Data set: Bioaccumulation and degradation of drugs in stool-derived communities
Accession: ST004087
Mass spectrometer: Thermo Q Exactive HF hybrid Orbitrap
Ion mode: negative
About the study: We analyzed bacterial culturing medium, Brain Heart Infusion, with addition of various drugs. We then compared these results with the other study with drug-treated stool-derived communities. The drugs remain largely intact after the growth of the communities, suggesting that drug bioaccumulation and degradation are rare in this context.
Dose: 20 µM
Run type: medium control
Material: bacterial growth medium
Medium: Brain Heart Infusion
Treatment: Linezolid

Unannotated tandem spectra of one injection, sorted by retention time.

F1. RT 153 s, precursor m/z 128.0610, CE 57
61.0267 (415)
82.0288 (999)
106.0088 (533)
128.0639 (939)

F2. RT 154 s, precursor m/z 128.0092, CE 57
82.0288 (999)
84.0440 (637)
107.0138 (601)

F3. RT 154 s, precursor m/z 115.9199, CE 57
99.9249 (807)
115.9199 (999)

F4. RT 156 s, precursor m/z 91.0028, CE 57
66.4906 (999)
81.5722 (915)

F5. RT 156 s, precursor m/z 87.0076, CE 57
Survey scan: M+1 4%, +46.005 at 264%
56.6494 (639)
57.3715 (435)
60.2772 (502)
69.7474 (474)
87.0076 (999)

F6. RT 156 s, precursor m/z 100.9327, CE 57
75.2062 (221)
79.6832 (226)
100.9327 (999)

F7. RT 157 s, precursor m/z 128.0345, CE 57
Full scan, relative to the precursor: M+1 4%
62.4977 (42)
67.4541 (38)
67.7179 (39)
99.0812 (38)
128.0345 (999)

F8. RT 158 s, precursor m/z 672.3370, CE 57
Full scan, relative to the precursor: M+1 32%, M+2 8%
74.8950 (155)
153.0665 (236)
379.3293 (185)
443.9203 (175)
672.3393 (999)

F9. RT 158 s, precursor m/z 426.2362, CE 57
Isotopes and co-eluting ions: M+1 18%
113.0715 (167)
127.0504 (82)
180.1134 (292)
198.1252 (78)
229.0914 (76)
426.2358 (999)

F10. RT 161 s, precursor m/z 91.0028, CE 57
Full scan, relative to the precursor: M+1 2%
84.9429 (999)

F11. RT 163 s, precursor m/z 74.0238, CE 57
52.9031 (29)
57.9065 (31)
62.4223 (33)
69.3058 (28)
74.0238 (999)

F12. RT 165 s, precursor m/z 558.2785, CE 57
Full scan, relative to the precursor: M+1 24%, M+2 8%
73.0386 (168)
141.1656 (200)
228.9010 (184)
514.2517 (365)
558.2789 (999)

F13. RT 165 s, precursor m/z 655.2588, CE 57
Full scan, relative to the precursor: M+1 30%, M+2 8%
128.0347 (247)
253.1336 (164)
473.5670 (184)
526.2178 (193)
655.2562 (999)

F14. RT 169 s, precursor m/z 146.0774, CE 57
84.0083 (13)
102.0552 (999)
102.0759 (27)
128.0346 (413)

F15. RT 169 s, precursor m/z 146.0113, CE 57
85.0286 (10)
102.0552 (999)
128.0345 (404)

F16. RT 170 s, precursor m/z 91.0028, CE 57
82.1365 (999)

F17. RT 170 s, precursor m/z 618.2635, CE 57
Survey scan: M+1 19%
76.1045 (999)
104.9325 (843)
140.9812 (927)
141.1595 (821)

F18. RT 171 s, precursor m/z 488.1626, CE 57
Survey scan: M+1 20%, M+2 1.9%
69.4983 (176)
102.0547 (323)
144.2338 (203)
146.0449 (999)
165.7221 (172)
173.3067 (169)

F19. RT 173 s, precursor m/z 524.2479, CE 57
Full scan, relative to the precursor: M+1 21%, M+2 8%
50.5915 (837)
53.7467 (904)
54.1605 (844)
54.4212 (928)
60.1623 (899)
65.8494 (842)
84.3992 (945)
140.6780 (999)
268.8911 (972)

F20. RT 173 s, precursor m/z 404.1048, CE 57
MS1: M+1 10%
61.9874 (999)
68.7043 (105)
139.2788 (97)
179.1820 (95)
199.8504 (102)
381.5670 (104)

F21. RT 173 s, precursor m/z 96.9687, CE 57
78.9581 (999)
96.9688 (112)

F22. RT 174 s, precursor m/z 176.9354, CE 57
78.9581 (999)
158.9248 (148)
176.9354 (134)

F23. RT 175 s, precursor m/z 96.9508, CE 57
78.9581 (999)

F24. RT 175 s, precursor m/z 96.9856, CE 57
78.9582 (999)

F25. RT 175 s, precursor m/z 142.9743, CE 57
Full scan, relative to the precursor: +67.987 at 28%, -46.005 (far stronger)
58.0818 (950)
72.2249 (999)
76.6736 (981)
84.0085 (931)
88.6586 (964)
93.1537 (939)
141.1345 (962)

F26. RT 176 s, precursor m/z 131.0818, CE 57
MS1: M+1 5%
92.7190 (16)
131.0818 (999)

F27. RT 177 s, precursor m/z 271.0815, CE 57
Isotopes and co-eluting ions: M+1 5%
52.6392 (17)
64.7413 (15)
69.8936 (16)
78.9581 (999)
96.9687 (980)
105.4148 (17)
120.1861 (17)
133.3709 (16)

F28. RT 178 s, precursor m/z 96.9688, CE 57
78.9582 (999)
96.9687 (123)

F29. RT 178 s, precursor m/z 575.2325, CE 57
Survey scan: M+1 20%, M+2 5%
84.0123 (359)
248.0358 (320)
397.1393 (335)
557.2167 (480)
566.9092 (346)
575.2314 (999)

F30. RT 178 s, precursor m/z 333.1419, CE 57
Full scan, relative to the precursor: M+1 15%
74.0237 (187)
127.0504 (403)
130.0608 (164)
184.0721 (355)
251.1001 (162)
303.1300 (371)
333.1416 (999)

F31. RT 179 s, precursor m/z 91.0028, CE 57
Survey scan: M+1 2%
64.9728 (931)
75.4462 (979)
80.4785 (999)

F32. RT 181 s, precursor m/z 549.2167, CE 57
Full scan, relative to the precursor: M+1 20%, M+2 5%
73.9116 (273)
430.1488 (293)
431.0311 (316)
549.2169 (999)

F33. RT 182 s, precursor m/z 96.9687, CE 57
78.9581 (999)
96.9686 (116)

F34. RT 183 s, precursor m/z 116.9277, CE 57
65.2374 (44)
66.6473 (61)
72.6900 (49)
73.0286 (74)
82.4894 (49)
84.3098 (43)
99.9249 (785)
100.3591 (50)
116.9277 (999)

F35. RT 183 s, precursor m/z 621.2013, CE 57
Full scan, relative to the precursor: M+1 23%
148.1556 (889)
341.9370 (999)
578.8335 (873)
608.7307 (904)

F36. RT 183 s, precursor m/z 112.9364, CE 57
62.9469 (6)
63.9613 (17)
68.9948 (332)
79.9565 (423)
112.9364 (999)

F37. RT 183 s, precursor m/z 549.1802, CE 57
50.0586 (874)
54.9473 (896)
73.0313 (999)
201.8350 (939)
239.7711 (962)
342.8153 (958)
393.3239 (896)

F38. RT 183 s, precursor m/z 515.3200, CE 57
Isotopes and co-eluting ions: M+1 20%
53.3531 (867)
57.3332 (892)
58.5051 (776)
66.6011 (743)
70.3309 (913)
75.2856 (865)
80.6949 (845)
204.5319 (999)
449.2620 (929)

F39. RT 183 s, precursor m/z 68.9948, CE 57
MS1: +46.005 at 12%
60.1868 (69)
68.9949 (999)

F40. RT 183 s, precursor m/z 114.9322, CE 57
79.9564 (197)
81.9522 (214)
81.9606 (29)
114.9322 (999)

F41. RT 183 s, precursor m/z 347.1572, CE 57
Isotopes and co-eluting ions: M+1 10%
109.0158 (951)
206.7564 (414)
225.0881 (999)
329.1462 (765)

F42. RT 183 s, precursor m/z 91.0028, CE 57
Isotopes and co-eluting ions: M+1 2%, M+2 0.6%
62.4065 (999)
75.0868 (895)

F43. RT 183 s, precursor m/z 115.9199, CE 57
64.5678 (119)
90.5561 (131)
99.9250 (750)
115.9199 (999)

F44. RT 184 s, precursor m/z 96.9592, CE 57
78.9582 (114)
79.9565 (207)
96.9593 (999)

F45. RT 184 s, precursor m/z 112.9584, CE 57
63.9614 (34)
68.9949 (190)
79.9565 (999)
93.0367 (16)
112.9593 (64)

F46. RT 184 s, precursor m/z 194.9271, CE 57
79.9564 (66)
96.9388 (14)
96.9593 (999)
194.9268 (14)

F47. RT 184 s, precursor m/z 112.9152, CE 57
63.9614 (26)
68.9948 (149)
79.9565 (999)

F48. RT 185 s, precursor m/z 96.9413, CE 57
78.9580 (117)
79.9565 (999)
96.9382 (34)

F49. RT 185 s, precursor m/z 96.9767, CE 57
78.9582 (194)
79.9564 (999)
96.9802 (65)

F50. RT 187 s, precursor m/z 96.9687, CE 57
78.9581 (999)
79.9565 (588)

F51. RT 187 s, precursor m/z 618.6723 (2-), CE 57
123.2354 (786)
265.5157 (904)
270.9185 (969)
293.0524 (900)
340.0992 (801)
431.3515 (969)
461.2411 (912)
482.9925 (999)

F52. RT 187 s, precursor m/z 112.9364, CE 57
66.0497 (13)
68.9948 (999)
79.9563 (59)
112.9364 (168)

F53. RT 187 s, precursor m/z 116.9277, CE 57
73.0283 (110)
99.9249 (610)
114.0480 (50)
116.9277 (999)

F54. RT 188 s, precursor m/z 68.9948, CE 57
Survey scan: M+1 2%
52.8614 (70)
68.9948 (999)

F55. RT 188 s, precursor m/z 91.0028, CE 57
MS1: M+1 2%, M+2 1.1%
51.9890 (762)
53.0613 (788)
57.9818 (757)
61.9186 (999)
69.0926 (858)
71.0070 (791)
74.0448 (640)
77.0528 (689)
77.8923 (803)
81.0362 (869)
81.9030 (729)

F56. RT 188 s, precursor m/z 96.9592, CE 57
68.5880 (14)
78.9581 (999)
79.9564 (192)
96.9592 (953)

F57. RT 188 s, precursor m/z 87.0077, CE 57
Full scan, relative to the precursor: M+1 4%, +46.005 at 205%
56.6620 (931)
65.8767 (955)
69.2946 (967)
79.5706 (999)
85.2121 (961)

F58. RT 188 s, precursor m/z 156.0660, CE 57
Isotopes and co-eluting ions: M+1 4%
57.4529 (360)
107.2342 (432)
116.8747 (496)
140.6133 (429)
156.0664 (999)

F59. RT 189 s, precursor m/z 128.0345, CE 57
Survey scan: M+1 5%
54.3078 (66)
128.0346 (999)

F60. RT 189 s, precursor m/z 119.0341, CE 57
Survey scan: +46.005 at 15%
87.6659 (699)
99.7913 (810)
119.0333 (999)

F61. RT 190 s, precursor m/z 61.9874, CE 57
55.6415 (49)
56.4126 (53)
61.9875 (999)

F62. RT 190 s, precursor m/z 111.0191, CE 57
67.0178 (834)
78.6772 (604)
82.6941 (639)
111.0191 (999)

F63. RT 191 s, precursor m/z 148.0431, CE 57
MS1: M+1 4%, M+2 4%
50.5642 (922)
58.5902 (811)
58.8584 (750)
97.8590 (718)
118.4670 (998)
133.2276 (999)
